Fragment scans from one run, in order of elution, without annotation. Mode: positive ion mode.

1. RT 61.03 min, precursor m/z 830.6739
#m/e | RelativeIntensity
812.6590 | 16
787.6116 | 16
689.6922 | 7
645.6283 | 9
631.6809 | 7
446.3294 | 100
385.2732 | 25
185.0273 | 4
183.9839 | 18

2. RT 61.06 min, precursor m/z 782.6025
#m/e | RelativeIntensity
723.5194 | 15
641.5934 | 6
599.5001 | 42
577.5145 | 27
421.3282 | 9
363.2816 | 8
362.2779 | 20
361.2743 | 10
323.3517 | 6
322.3481 | 5
264.2687 | 13
184.0738 | 100
146.9821 | 66
121.1014 | 5

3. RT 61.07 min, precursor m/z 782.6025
#m/e | RelativeIntensity
764.6649 | 21
763.6898 | 14
723.6027 | 37
641.6642 | 92
602.6401 | 5
599.6894 | 5
422.3604 | 43
421.3706 | 100
420.3860 | 73
393.3511 | 8
392.3235 | 7
390.3359 | 9
363.3286 | 9
362.3115 | 21
361.3033 | 15

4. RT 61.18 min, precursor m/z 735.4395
#m/e | RelativeIntensity
718.3530 | 41
717.1420 | 5
637.6588 | 14
615.6702 | 7
611.6381 | 37
594.6673 | 53
593.6821 | 58
592.6774 | 17
591.7645 | 4
589.6407 | 20
495.4744 | 5
379.4070 | 100
361.4055 | 38
322.0849 | 26
184.9633 | 10
184.0034 | 96

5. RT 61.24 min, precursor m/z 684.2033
#m/e | RelativeIntensity
475.0053 | 7
429.0898 | 31
418.9964 | 5
400.9857 | 18
359.0295 | 85
355.0711 | 63
341.0187 | 100
299.0627 | 15
285.0105 | 21
281.0519 | 17
266.9998 | 10
239.0957 | 16
225.0437 | 31
223.0642 | 7
221.0850 | 46
207.0329 | 9
149.0453 | 33
147.0660 | 8

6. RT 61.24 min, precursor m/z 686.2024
#m/e | RelativeIntensity
431.0878 | 56
429.0898 | 24
402.9847 | 23
361.0269 | 90
360.0297 | 48
359.0294 | 79
357.0688 | 73
356.0718 | 38
355.0711 | 71
343.0164 | 100
342.0189 | 50
341.0186 | 90
285.0105 | 25
239.0956 | 24
225.0441 | 47
223.0806 | 23
221.0849 | 71
149.0452 | 56

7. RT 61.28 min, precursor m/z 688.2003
#m/e | RelativeIntensity
671.7106 | 4
671.0956 | 4
433.1429 | 91
432.1523 | 60
431.1042 | 100
430.1426 | 28
429.1277 | 16
359.0815 | 12
358.1097 | 10
357.0819 | 27
356.0695 | 7
355.0191 | 5
345.0424 | 6
344.0605 | 4
343.0137 | 14
342.1602 | 7
341.1451 | 5

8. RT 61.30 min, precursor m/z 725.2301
#m/e | RelativeIntensity
707.6560 | 24
706.6425 | 18
682.6037 | 13
681.5718 | 21
669.6397 | 5
667.7092 | 5
666.6885 | 15
627.6802 | 9
601.6049 | 12
600.6769 | 10
578.6304 | 4
365.3186 | 35
364.2484 | 100
362.2719 | 5
361.2460 | 29

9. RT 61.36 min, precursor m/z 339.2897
#m/e | RelativeIntensity
339.2850 | 69
321.2717 | 9
265.2375 | 100
247.2011 | 57
191.1511 | 8
177.0667 | 8
163.0572 | 12
151.0990 | 9
149.0521 | 20
135.0075 | 22
123.0888 | 9
121.0189 | 19
111.0318 | 10
109.0984 | 16
97.0219 | 13
95.0396 | 20
83.1194 | 9
81.0269 | 14

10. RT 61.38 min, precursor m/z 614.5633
#m/e | RelativeIntensity
597.6216 | 100
596.6204 | 19
579.5981 | 82
357.1801 | 5
341.3129 | 25
340.3199 | 30
339.3273 | 15
315.2698 | 23
314.2894 | 40
313.2730 | 25

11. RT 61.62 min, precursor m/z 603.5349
#m/e | RelativeIntensity
603.5312 | 100
265.2536 | 36
264.2693 | 13
247.2429 | 20
165.1642 | 7
163.1486 | 10
151.1484 | 8
149.1329 | 21
137.1330 | 7
135.1173 | 38
123.1172 | 17
121.1014 | 39
111.1170 | 15
109.1014 | 39
107.0857 | 12
97.1012 | 32
95.0855 | 55
93.0699 | 11

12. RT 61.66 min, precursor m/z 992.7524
#m/e | RelativeIntensity
975.8237 | 51
974.8239 | 100
958.0768 | 11
933.6930 | 17
918.0698 | 12
899.0161 | 10
840.8951 | 17
810.8859 | 10
796.7426 | 16
659.7375 | 14
635.7068 | 15
627.6739 | 18
623.7864 | 16
593.5961 | 9
583.6885 | 10
577.5396 | 12
469.1332 | 10
358.2993 | 11

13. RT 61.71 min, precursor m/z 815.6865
#m/e | RelativeIntensity
797.7802 | 24
630.6420 | 4
186.0217 | 8
185.0340 | 23
184.0367 | 100

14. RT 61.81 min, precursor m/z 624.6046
#m/e | RelativeIntensity
369.1226 | 24
355.0706 | 8
313.1145 | 5
299.0623 | 20
295.1037 | 53
281.0518 | 25
239.0955 | 36
225.0435 | 48
221.0849 | 100
207.0329 | 15
167.0556 | 4
149.0452 | 30
147.0659 | 7

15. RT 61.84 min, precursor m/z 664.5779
#m/e | RelativeIntensity
647.6068 | 27
646.7268 | 11
629.6255 | 7
608.4398 | 100
607.4797 | 15
552.4497 | 14
343.3044 | 7
342.3172 | 12
341.2749 | 8

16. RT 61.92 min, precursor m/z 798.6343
#m/e | RelativeIntensity
739.6337 | 31
738.7477 | 100
738.0331 | 15
635.7779 | 4
617.7799 | 10
184.0593 | 16

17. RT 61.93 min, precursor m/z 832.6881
#m/e | RelativeIntensity
814.7881 | 30
789.7003 | 9
774.8115 | 5
773.5957 | 9
691.7518 | 12
647.7180 | 13
633.6940 | 17
474.4662 | 99
472.4511 | 95
446.4250 | 100
387.3362 | 27
361.3415 | 11
359.3118 | 15
184.0176 | 5

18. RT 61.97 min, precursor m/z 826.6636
#m/e | RelativeIntensity
767.7158 | 6
725.6227 | 6
685.6991 | 58
627.6860 | 22
186.1037 | 5
184.9707 | 16
184.0134 | 100

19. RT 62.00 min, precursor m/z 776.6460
#m/e | RelativeIntensity
652.6949 | 12
185.9873 | 5
184.9801 | 23
183.9941 | 100

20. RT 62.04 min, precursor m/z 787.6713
#m/e | RelativeIntensity
769.7482 | 13
663.6143 | 7
625.6995 | 55
624.7859 | 10
183.9990 | 100

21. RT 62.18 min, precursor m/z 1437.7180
#m/e | RelativeIntensity
1393.2725 | 42
1389.0627 | 82
1366.3344 | 51
1337.4094 | 82
1323.6523 | 51
1310.1041 | 58
1301.7933 | 56
1296.5565 | 79
1276.8800 | 54
1235.2921 | 53
1122.1879 | 65
864.9100 | 86
860.2734 | 76
842.7891 | 100
838.0138 | 89
823.8634 | 73
721.2352 | 73
352.4361 | 67

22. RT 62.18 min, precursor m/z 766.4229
#m/e | RelativeIntensity
723.5316 | 18
707.5010 | 7
668.4762 | 16
625.5599 | 6
603.5761 | 6
441.2392 | 5
323.3513 | 9
322.3469 | 7
321.3152 | 5
295.3192 | 10
294.3161 | 14
279.2688 | 5
186.0782 | 6
185.0776 | 6
184.0738 | 100
164.0088 | 20
146.9821 | 12
120.9663 | 20

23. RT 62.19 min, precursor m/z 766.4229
#m/e | RelativeIntensity
748.7730 | 5
723.5745 | 100
707.5933 | 49
668.5395 | 31
643.7424 | 6
625.6508 | 21
406.3905 | 5
184.0678 | 15

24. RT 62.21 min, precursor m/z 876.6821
#m/e | RelativeIntensity
817.6868 | 7
816.7151 | 5
735.7283 | 100
693.8090 | 4
564.5993 | 4
184.0087 | 86

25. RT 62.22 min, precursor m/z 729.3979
#m/e | RelativeIntensity
713.3478 | 6
712.5801 | 60
711.7221 | 100
686.7747 | 10
685.7302 | 11
670.7319 | 22
669.5627 | 28
605.6718 | 7
563.7521 | 7
483.5157 | 5
393.3740 | 33
392.3281 | 16
391.2831 | 31
390.3256 | 93
365.3563 | 12
351.3996 | 37
342.0356 | 8
338.3476 | 5

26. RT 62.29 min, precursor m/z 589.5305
#m/e | RelativeIntensity
572.5718 | 24
571.5808 | 100
570.4854 | 7
553.5942 | 13
543.6467 | 6
533.6063 | 5
531.4676 | 15
529.5357 | 6
523.6097 | 6
516.5464 | 5
351.4232 | 4
307.3231 | 28
279.3088 | 11

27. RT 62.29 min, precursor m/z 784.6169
#m/e | RelativeIntensity
600.5041 | 4
393.3278 | 10
392.3249 | 15
391.3219 | 8
365.2967 | 8
364.2932 | 15
363.2903 | 8
184.0738 | 100
146.9821 | 22
95.0854 | 6

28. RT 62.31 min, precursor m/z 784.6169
#m/e | RelativeIntensity
766.7301 | 38
765.7957 | 8
725.6418 | 57
724.6231 | 28
643.7117 | 100
642.9213 | 5
600.6693 | 5
422.3758 | 42
421.4001 | 73
420.3796 | 42
394.3502 | 36
393.3426 | 80
392.3597 | 76
391.3753 | 17
365.4320 | 9
364.3466 | 16
363.3252 | 11
184.0179 | 13

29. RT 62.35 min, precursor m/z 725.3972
#m/e | RelativeIntensity
708.2809 | 57
707.0633 | 5
351.3478 | 100
339.9854 | 23
333.4139 | 27

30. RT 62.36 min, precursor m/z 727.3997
#m/e | RelativeIntensity
710.5209 | 100
709.8670 | 53
709.0011 | 14
629.6471 | 5
457.5002 | 11
453.5409 | 17
365.2798 | 9
351.3574 | 100
349.9217 | 4
342.0436 | 13
341.0456 | 28
340.0910 | 19
333.4037 | 10

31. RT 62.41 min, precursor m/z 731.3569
#m/e | RelativeIntensity
713.6817 | 26
712.7405 | 7
393.3523 | 83
392.3497 | 100
368.3976 | 5
367.3754 | 4
365.2921 | 12
364.4049 | 21
340.3161 | 19
339.3265 | 22

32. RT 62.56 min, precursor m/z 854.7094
#m/e | RelativeIntensity
811.5632 | 6
795.6107 | 14
713.5818 | 4
671.6163 | 21
186.0779 | 6
185.0771 | 8
184.0737 | 100

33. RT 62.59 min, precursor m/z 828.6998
#m/e | RelativeIntensity
810.7546 | 22
785.5750 | 17
769.5931 | 6
687.6727 | 33
686.7346 | 5
666.7783 | 5
629.5429 | 18
184.9445 | 11
183.9751 | 100

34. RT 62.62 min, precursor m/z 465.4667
#m/e | RelativeIntensity
411.4942 | 100
391.4709 | 16

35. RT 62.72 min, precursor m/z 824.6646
#m/e | RelativeIntensity
765.6428 | 24
764.6694 | 16
683.6453 | 100
183.9700 | 33

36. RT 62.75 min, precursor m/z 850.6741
#m/e | RelativeIntensity
850.6765 | 100
184.0740 | 20

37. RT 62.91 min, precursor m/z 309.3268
#m/e | RelativeIntensity
309.3844 | 1
309.3273 | 100

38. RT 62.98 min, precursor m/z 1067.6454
#m/e | RelativeIntensity
1011.5834 | 17
955.5210 | 99
899.4585 | 100
843.3955 | 90
787.3342 | 18

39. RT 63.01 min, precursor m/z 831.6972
#m/e | RelativeIntensity
385.2749 | 11
185.0773 | 12
184.0739 | 100

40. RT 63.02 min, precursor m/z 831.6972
#m/e | RelativeIntensity
814.6938 | 23
789.6806 | 4
448.4266 | 100
385.3005 | 24
184.0175 | 25

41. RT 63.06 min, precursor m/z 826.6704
#m/e | RelativeIntensity
767.6979 | 10
766.8195 | 6
725.7107 | 6
685.7234 | 100
664.8209 | 5
627.6346 | 24
184.0288 | 91

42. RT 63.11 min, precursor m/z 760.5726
#m/e | RelativeIntensity
742.7536 | 42
619.7718 | 35
422.4431 | 23
421.4302 | 29
420.4309 | 18
397.4370 | 13
396.4508 | 17
395.4526 | 10
394.3867 | 51
393.3883 | 96
392.3704 | 72
369.4250 | 17
368.4045 | 27
367.4359 | 17
366.3949 | 21
365.3417 | 40
364.3398 | 33
184.0636 | 100

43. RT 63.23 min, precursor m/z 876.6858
#m/e | RelativeIntensity
858.8918 | 5
817.7297 | 12
816.8483 | 13
794.7288 | 4
735.7710 | 27
691.7603 | 24
690.8042 | 5
183.9742 | 100

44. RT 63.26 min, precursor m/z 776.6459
#m/e | RelativeIntensity
776.6379 | 20
652.6017 | 7
186.0780 | 8
185.0773 | 22
184.0738 | 100

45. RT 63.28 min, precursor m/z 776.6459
#m/e | RelativeIntensity
758.7667 | 5
652.6921 | 10
591.6175 | 8
392.3293 | 12
385.2930 | 4
185.9998 | 9
185.0057 | 23
184.0044 | 100

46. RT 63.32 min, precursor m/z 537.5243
#m/e | RelativeIntensity
520.3168 | 6
297.2983 | 34
281.2541 | 100
263.2951 | 29
257.2277 | 7
239.1982 | 18
225.2136 | 35
155.1037 | 20
151.1211 | 5
141.0626 | 19
127.1051 | 13
123.0297 | 5
113.0078 | 8
99.0302 | 8

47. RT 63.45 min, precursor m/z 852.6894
#m/e | RelativeIntensity
852.6912 | 100
185.0773 | 1
184.0739 | 15

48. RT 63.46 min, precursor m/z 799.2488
#m/e | RelativeIntensity
781.8085 | 12
780.9262 | 10
755.5770 | 7
740.7099 | 20
739.6156 | 83
738.6140 | 9
658.6645 | 10
657.6907 | 16
636.6645 | 4
613.6395 | 4
421.4308 | 5
185.0168 | 5
183.9772 | 100

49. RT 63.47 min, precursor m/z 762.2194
#m/e | RelativeIntensity
621.7363 | 22
620.7603 | 100
619.7722 | 9
507.1746 | 33
506.2039 | 25
505.2070 | 31
504.2342 | 9
433.1729 | 11
432.1858 | 10
431.1693 | 21
430.2032 | 7
301.0856 | 8
284.0849 | 10
283.0389 | 30
282.0847 | 17
281.0852 | 23
185.0684 | 7
184.0447 | 50

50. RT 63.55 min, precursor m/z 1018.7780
#m/e | RelativeIntensity
1000.8133 | 100
983.0502 | 12
962.6593 | 16
960.7678 | 11
959.0119 | 17
891.9065 | 10
885.9135 | 10
856.6626 | 88
838.7177 | 10
836.7231 | 18
810.7166 | 12
808.8325 | 11
777.5842 | 11
723.5156 | 14
713.7709 | 15
676.7247 | 15
554.3938 | 10
522.6432 | 18

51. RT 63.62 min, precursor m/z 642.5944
#m/e | RelativeIntensity
624.6209 | 100
606.6148 | 12
407.0654 | 6
383.3116 | 9
292.3023 | 17
286.7721 | 6
286.3036 | 8
285.2992 | 17
284.2972 | 17
278.2843 | 41
267.2884 | 13
266.2845 | 15
264.2685 | 50
240.7297 | 6
189.8722 | 5
154.0415 | 6
116.8516 | 6
95.0855 | 12

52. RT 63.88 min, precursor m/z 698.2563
#m/e | RelativeIntensity
369.1229 | 14
355.0709 | 8
299.0626 | 30
295.1039 | 33
281.0519 | 38
239.0957 | 33
225.0437 | 62
221.0851 | 100
209.0123 | 4
207.0330 | 16
167.0560 | 7
149.0453 | 47
147.0660 | 11

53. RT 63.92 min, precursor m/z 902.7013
#m/e | RelativeIntensity
884.8468 | 5
883.9293 | 5
843.6239 | 17
842.5651 | 33
761.7016 | 53
719.7514 | 5
717.5159 | 4
592.6337 | 6
183.9552 | 100

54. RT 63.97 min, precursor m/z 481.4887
#m/e | RelativeIntensity
427.5074 | 100
407.4984 | 18
406.4824 | 47
388.4759 | 12

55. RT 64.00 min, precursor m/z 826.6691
#m/e | RelativeIntensity
783.6343 | 9
782.6589 | 7
767.6780 | 35
766.6597 | 28
685.6812 | 14
627.5778 | 7
183.9656 | 100

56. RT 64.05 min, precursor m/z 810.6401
#m/e | RelativeIntensity
792.7363 | 17
751.6336 | 52
750.6695 | 8
669.7075 | 100
648.7621 | 5
630.7150 | 13
627.6409 | 6
474.4417 | 77
472.4316 | 11
449.4374 | 9
448.4487 | 6
446.4196 | 9
420.3962 | 6
419.4435 | 12
418.3893 | 4
392.3611 | 30
337.3108 | 10

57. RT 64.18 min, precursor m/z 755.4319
#m/e | RelativeIntensity
738.3610 | 100
736.8275 | 10
736.0122 | 7
696.6786 | 8
695.6835 | 14
397.1178 | 6
392.3906 | 5
381.4710 | 97
380.4337 | 77
342.1150 | 23
341.1969 | 13
340.0709 | 25

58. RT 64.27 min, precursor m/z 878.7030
#m/e | RelativeIntensity
819.7812 | 10
818.9250 | 4
737.7645 | 100
736.8727 | 8
184.9347 | 5
184.0104 | 78

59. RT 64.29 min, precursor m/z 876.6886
#m/e | RelativeIntensity
833.6616 | 7
832.6545 | 11
817.7065 | 7
816.6990 | 10
735.7122 | 100
734.7789 | 13
183.9913 | 38

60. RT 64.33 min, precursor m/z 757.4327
#m/e | RelativeIntensity
748.2742 | 15
740.6413 | 34
739.7272 | 67
713.7299 | 12
698.5596 | 27
697.6116 | 100
503.2278 | 22
429.2442 | 15
392.4330 | 12
383.4039 | 15
382.4016 | 18
380.3557 | 77
379.4002 | 25
364.2969 | 18
363.4148 | 27
342.0933 | 13
281.1283 | 13
184.0595 | 13

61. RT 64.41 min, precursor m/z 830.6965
#m/e | RelativeIntensity
787.6760 | 8
771.4506 | 8
689.6774 | 46
688.6755 | 5
186.0214 | 6
184.9515 | 18
183.9554 | 100

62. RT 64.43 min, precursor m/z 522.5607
#m/e | RelativeIntensity
522.5582 | 100
504.5520 | 7
312.3271 | 1
298.3110 | 1
296.3319 | 3
294.3162 | 11
284.2957 | 15
272.2959 | 1
270.2799 | 12
268.3007 | 11
266.2850 | 3
256.2643 | 13
242.2487 | 1
228.2327 | 1
109.1014 | 1
97.1014 | 1
95.0856 | 1

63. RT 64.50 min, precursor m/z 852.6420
#m/e | RelativeIntensity
711.6306 | 21
425.4001 | 20
184.0738 | 100

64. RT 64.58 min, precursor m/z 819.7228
#m/e | RelativeIntensity
801.8413 | 15
186.0096 | 11
185.0057 | 29
184.0182 | 100

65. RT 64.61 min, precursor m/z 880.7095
#m/e | RelativeIntensity
880.7123 | 100
186.0780 | 2
185.0773 | 6
184.0738 | 35

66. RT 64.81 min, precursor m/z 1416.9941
#m/e | RelativeIntensity
1399.1115 | 61
1398.2727 | 100
1385.1444 | 37
1360.7990 | 36
1339.0127 | 86
1311.5991 | 49
1269.8070 | 39
1111.5546 | 69
1011.2537 | 33
965.8872 | 35
899.5419 | 44
897.7156 | 63
854.1107 | 46
825.3896 | 39
797.7209 | 30
796.8884 | 30
640.7480 | 29
611.6108 | 64

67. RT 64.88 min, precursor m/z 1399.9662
#m/e | RelativeIntensity
1382.1746 | 61
1381.4248 | 71
1323.3909 | 29
1216.8073 | 33
852.5992 | 41
851.6058 | 56
850.7030 | 84
824.6489 | 63
823.6334 | 77
822.3782 | 31
796.4921 | 86
776.7689 | 100
774.8845 | 31
606.0461 | 31
577.4533 | 45
575.6193 | 86
551.6862 | 34
550.5730 | 40

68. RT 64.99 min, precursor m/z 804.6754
#m/e | RelativeIntensity
184.9562 | 17
183.9690 | 100

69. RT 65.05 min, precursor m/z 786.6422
#m/e | RelativeIntensity
768.6989 | 18
645.6585 | 4
474.4122 | 26
423.4061 | 7
420.3290 | 22
395.3664 | 34
392.3124 | 100
367.3414 | 5
364.2621 | 15
184.0068 | 5

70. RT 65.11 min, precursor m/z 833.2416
#m/e | RelativeIntensity
416.0383 | 21
415.0380 | 20
359.0294 | 19
356.0714 | 72
355.0710 | 100
342.0190 | 15
341.0187 | 25
300.0628 | 18
299.0626 | 41
285.0104 | 25
282.0523 | 23
281.0519 | 49
239.0957 | 20
225.0437 | 22
222.0856 | 17
221.0850 | 58
184.0739 | 22
149.0453 | 42

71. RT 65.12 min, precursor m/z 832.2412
#m/e | RelativeIntensity
415.0380 | 23
400.9859 | 31
359.0295 | 40
355.0712 | 100
344.9776 | 29
341.0188 | 47
326.9669 | 18
299.0627 | 75
285.0104 | 74
281.0520 | 94
266.9998 | 30
239.0957 | 32
225.0437 | 44
221.0851 | 90
207.0331 | 13
184.0739 | 36
149.0453 | 83
147.0661 | 19

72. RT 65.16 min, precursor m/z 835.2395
#m/e | RelativeIntensity
417.0356 | 23
358.0687 | 48
357.0682 | 85
356.0715 | 90
355.0711 | 100
300.0624 | 28
299.0631 | 50
285.0108 | 27
283.0490 | 28
282.0523 | 37
281.0518 | 54
239.0951 | 22
225.0432 | 27
222.0854 | 39
221.0848 | 66
184.0740 | 34
164.0089 | 40
149.0452 | 65

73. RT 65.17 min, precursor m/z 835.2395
#m/e | RelativeIntensity
818.3574 | 12
792.6423 | 35
791.6667 | 94
506.2542 | 16
505.1194 | 14
504.0971 | 18
496.3837 | 12
474.5407 | 11
431.1260 | 17
430.1747 | 15
358.1032 | 60
357.0819 | 100
356.0681 | 87
355.0620 | 98
283.0867 | 14
282.0902 | 23
281.0273 | 25
267.0399 | 12

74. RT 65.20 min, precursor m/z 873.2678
#m/e | RelativeIntensity
855.7862 | 30
854.8754 | 31
837.8332 | 8
830.7725 | 7
829.4728 | 11
814.6565 | 50
813.6588 | 100
812.8078 | 8
754.8033 | 6
731.3460 | 9
688.7505 | 9
687.6826 | 73
617.3353 | 9
599.6119 | 69
492.4737 | 8
186.0052 | 18
184.9694 | 27
183.9795 | 97

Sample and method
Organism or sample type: Homo sapiens
Instrument: LTQ Orbitrap Velos
Study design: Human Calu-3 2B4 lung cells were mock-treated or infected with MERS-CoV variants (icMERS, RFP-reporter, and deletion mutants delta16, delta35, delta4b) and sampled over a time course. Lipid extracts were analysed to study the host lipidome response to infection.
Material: Calu-3 2B4 cells
Treatment: mock infection
Time: 12 hours
Method: lipidomics, positive mode
Title: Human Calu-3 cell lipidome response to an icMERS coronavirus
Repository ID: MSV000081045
